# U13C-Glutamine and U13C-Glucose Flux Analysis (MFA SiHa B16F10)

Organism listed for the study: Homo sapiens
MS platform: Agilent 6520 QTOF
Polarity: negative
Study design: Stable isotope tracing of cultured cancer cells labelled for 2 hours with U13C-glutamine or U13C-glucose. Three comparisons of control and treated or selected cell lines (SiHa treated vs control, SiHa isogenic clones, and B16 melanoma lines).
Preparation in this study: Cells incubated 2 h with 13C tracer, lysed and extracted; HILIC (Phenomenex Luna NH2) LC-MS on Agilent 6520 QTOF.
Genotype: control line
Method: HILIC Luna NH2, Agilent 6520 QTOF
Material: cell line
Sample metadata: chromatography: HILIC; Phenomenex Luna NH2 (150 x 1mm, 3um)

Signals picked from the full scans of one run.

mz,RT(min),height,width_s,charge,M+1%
275.881,23.52,1.8e3,50,-,-
254.953,23.52,1.5e3,22,-,-
134.973,23.52,1.2e3,19,-,-
522.842,23.52,1.0e3,124,-,-
340.895,23.53,1.5e3,68,-,-
212.915,23.53,1.3e3,31,-,-
177.038,23.55,9.9e2,10,-,-
700.797,23.57,2.9e3,278,-,-
681.792,23.57,2.7e3,264,-,-
502.837,23.58,2.7e3,318,-,-
581.813,23.58,1.8e3,110,-,-
314.884,23.58,1.7e3,30,-,-
562.832,23.58,1.3e3,25,1,40
416.271,23.58,1.1e3,49,-,-
192.905,23.60,3.2e3,133,-,-
699.796,23.60,2.0e3,136,-,-
150.938,23.62,1.4e3,37,-,-
459.832,23.62,1.3e3,66,1,49
550.775,23.62,9.9e2,5,-,-
459.306,23.62,9.5e2,19,-,-
176.927,23.63,2.2e3,12,-,-
561.819,23.63,1.5e3,36,-,-
702.800,23.63,1.2e3,41,-,-
655.794,23.65,2.6e3,312,-,-
478.837,23.65,1.9e3,268,1,30
516.825,23.65,1.7e3,24,-,-
176.980,23.65,1.4e3,6,-,-
452.827,23.67,1.2e3,40,-,-
417.865,23.67,1.0e3,7,-,-
330.896,23.68,1.3e3,12,-,-
484.879,23.68,9.4e2,88,-,-
374.854,23.70,2.1e3,41,-,-
312.985,23.70,1.9e3,103,-,-
340.892,23.70,1.6e3,12,-,-
254.958,23.70,1.6e3,16,-,-
264.007,23.70,1.4e3,40,-,-
332.888,23.70,1.2e3,10,-,-
195.033,23.72,1.3e3,13,-,-
350.908,23.72,1.2e3,7,-,-
376.852,23.73,1.1e3,9,-,-
433.297,23.73,9.9e2,6,-,-
157.946,23.73,9.4e2,23,-,-
319.888,23.77,1.7e3,112,-,-
521.846,23.77,1.6e3,201,-,-
296.883,23.77,9.6e2,16,-,-
623.822,23.78,1.9e3,183,-,-
252.919,23.78,1.1e3,8,-,-
442.870,23.80,3.3e3,325,-,-
759.769,23.80,2.5e3,282,-,-
624.822,23.80,1.2e3,20,-,-
674.794,23.80,1.2e3,77,-,-
576.819,23.80,1.2e3,46,-,-
659.790,23.80,1.2e3,117,1,48
313.897,23.82,9.6e2,16,-,-
332.885,23.83,1.4e3,6,-,-
561.823,23.85,1.3e3,16,-,-
176.896,23.87,2.1e3,12,-,-
381.905,23.87,1.7e3,274,-,-
376.857,23.87,1.3e3,61,-,-
330.901,23.88,1.4e3,38,-,-
285.094,23.88,1.3e3,39,-,-
438.880,23.88,1.1e3,34,-,-
120.038,23.88,1.0e3,8,-,-
233.044,23.90,1.3e3,10,-,-
516.823,23.90,1.3e3,12,-,-
459.826,23.90,1.2e3,13,-,-
193.054,23.90,1.1e3,25,-,-
350.861,23.92,2.3e3,39,-,-
621.825,23.92,2.2e3,152,-,-
208.071,23.92,1.3e3,40,-,-
295.889,23.92,1.2e3,77,-,-
428.837,23.92,9.8e2,21,-,-
270.931,23.93,1.3e3,16,-,-
350.907,23.93,1.3e3,16,-,-
674.791,23.93,1.1e3,6,-,-
760.767,23.95,3.3e3,282,-,-
339.896,23.95,3.2e3,328,-,-
804.769,23.95,1.3e3,47,-,-
702.797,23.95,1.2e3,69,-,-
176.976,23.97,1.3e3,26,-,-
443.869,23.97,1.1e3,128,-,-
422.863,23.98,1.3e3,82,-,-
208.934,23.98,1.1e3,28,-,-
379.908,24.00,2.5e3,110,-,-
581.814,24.00,1.8e3,189,1,52
176.928,24.02,2.4e3,12,-,-
543.848,24.02,1.3e3,154,-,-
212.914,24.02,1.2e3,8,-,-
863.742,24.02,1.1e3,278,-,-
312.983,24.03,1.7e3,14,1,27
559.808,24.05,1.5e3,140,-,-
674.795,24.05,1.2e3,18,-,-
314.879,24.07,2.0e3,14,-,-
295.886,24.07,1.0e3,7,-,-
276.880,24.08,2.0e3,87,-,-
459.832,24.08,1.2e3,14,-,-
438.887,24.10,1.0e3,16,-,-
264.010,24.12,1.0e3,6,-,-
838.744,24.13,1.9e3,274,-,-
254.957,24.13,1.4e3,12,-,-
